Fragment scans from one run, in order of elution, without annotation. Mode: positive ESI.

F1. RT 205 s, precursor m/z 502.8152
501.258;39 232.132;15 210.117;15 199.126;34 188.104;36 178.120;14 177.111;46 144.080;21 133.086;55 89.061;100

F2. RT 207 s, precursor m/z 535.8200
527.802;33 527.302;59 276.161;29 232.128;49 221.137;29 188.107;27 177.112;61 166.088;29 133.088;96 89.060;100

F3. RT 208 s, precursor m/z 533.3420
527.811;20 527.303;42 525.333;36 524.832;41 516.321;19 193.048;28 177.109;45 166.095;18 133.087;100 89.060;88

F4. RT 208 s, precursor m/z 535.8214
535.823;58 527.817;28 527.304;100 524.826;45 519.254;49 243.153;25 188.104;38 177.110;38 133.086;77 89.061;51

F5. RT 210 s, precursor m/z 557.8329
557.834;100 555.351;33 549.822;48 549.323;29 546.847;27 276.153;24 188.105;23 177.112;30 133.086;82 89.060;49

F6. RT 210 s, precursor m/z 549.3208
254.153;30 221.141;22 210.123;58 199.127;22 178.117;28 177.114;65 166.086;32 144.077;21 133.087;70 89.060;100

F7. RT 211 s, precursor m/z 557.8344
550.312;35 549.818;29 549.316;73 363.194;24 232.130;40 221.140;76 177.113;100 144.073;25 133.085;92 89.060;76

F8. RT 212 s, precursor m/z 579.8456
579.842;59 572.335;17 571.328;44 563.273;23 254.143;36 210.120;18 193.050;48 177.115;30 133.086;100 89.060;58

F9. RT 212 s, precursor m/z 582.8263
582.828;100 580.346;25 579.847;41 571.340;25 210.116;15 193.055;34 188.104;31 144.075;21 133.086;18 89.060;42

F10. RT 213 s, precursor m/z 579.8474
579.855;83 577.863;22 572.333;27 571.339;55 568.864;28 221.140;38 193.051;38 166.094;37 133.086;100 89.061;40

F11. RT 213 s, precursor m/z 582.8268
582.828;100 579.847;46 579.317;21 571.330;30 421.197;12 254.146;21 232.132;16 177.112;39 133.085;33 89.060;37

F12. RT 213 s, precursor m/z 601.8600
601.860;100 593.856;47 593.341;47 590.873;29 243.156;29 232.125;29 221.143;38 166.093;38 133.088;63 89.055;31

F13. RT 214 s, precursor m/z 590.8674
579.840;19 287.175;19 265.169;26 210.118;38 177.112;100 166.091;26 144.076;27 133.087;90 89.060;88 87.045;32

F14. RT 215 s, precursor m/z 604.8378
604.838;100 602.821;20 602.365;33 601.862;43 210.118;17 177.115;18 166.091;32 155.096;19 133.088;24 89.062;37

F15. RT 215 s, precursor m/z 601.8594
601.867;81 599.873;24 593.846;39 593.350;67 276.161;23 199.124;46 177.112;77 134.090;29 133.087;100 89.060;83

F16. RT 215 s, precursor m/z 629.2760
629.276;60 627.387;7 627.346;5 626.851;36 626.352;100 626.238;5 561.024;5 501.238;5 476.039;5 124.077;5

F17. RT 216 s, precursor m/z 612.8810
524.850;13 431.895;13 298.173;16 243.154;14 177.114;29 166.091;23 133.087;100 131.070;13 124.081;20 89.059;46

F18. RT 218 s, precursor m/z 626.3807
624.035;27 623.033;100 622.032;5 559.017;4 541.010;11 246.921;4 245.939;4 221.138;5 177.112;10 133.087;7

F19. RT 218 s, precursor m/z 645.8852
645.880;72 644.006;69 643.909;29 637.881;44 637.837;33 637.371;100 428.269;27 177.112;32 133.086;46 89.058;40

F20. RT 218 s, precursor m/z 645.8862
645.885;100 644.011;66 643.904;20 637.877;20 637.364;22 232.136;15 188.105;21 177.115;33 133.087;51 89.059;32

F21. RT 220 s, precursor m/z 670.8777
670.875;100 668.898;25 668.406;31 667.900;33 667.376;12 660.440;13 659.887;32 210.121;13 188.105;18 133.086;13

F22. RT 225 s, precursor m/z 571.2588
527.799;12 489.870;14 444.215;37 442.205;17 318.121;16 317.113;100 300.103;13 299.108;29 168.119;14 130.067;38

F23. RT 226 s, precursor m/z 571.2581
444.216;35 442.212;13 318.121;50 317.115;100 305.093;14 299.105;47 199.130;11 188.106;13 130.065;49 87.043;10

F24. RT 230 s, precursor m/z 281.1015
281.099;100 277.880;13 259.021;12 254.037;9 231.136;9 206.093;9 195.063;8 194.997;8 143.005;10 79.053;9

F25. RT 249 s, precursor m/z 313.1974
271.108;70 266.912;56 263.089;54 189.116;52 187.045;100 177.053;56 157.918;54 124.011;58 116.068;52 111.987;56

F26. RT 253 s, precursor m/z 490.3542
490.357;100 431.338;15 430.329;53 423.412;11 384.326;16 383.290;22 332.158;12 267.226;14 240.915;12 164.097;13

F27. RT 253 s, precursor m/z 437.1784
437.182;100 401.017;9 378.156;9 377.156;35 242.280;10 235.134;40 212.114;11 175.118;18 171.098;10 133.062;10

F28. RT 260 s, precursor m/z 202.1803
202.181;100 184.173;13 178.113;4 177.962;3 175.191;8 174.187;22 147.118;3 127.073;4 119.090;4 115.977;4

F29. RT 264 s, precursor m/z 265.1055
265.109;100 248.002;7 223.190;7 203.030;11 177.012;14 143.000;4 133.024;6 123.080;6 93.069;9

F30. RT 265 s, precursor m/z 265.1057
265.107;100 228.911;8 224.067;12 209.027;10 195.977;9 190.963;7 189.037;8 155.974;8 153.090;8 79.023;7

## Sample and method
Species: Homo sapiens
Mass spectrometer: maXis impact HD
This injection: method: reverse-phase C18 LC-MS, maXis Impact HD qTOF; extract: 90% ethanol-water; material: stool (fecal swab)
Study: American Gut Phase 1 - Metabolomics
MassIVE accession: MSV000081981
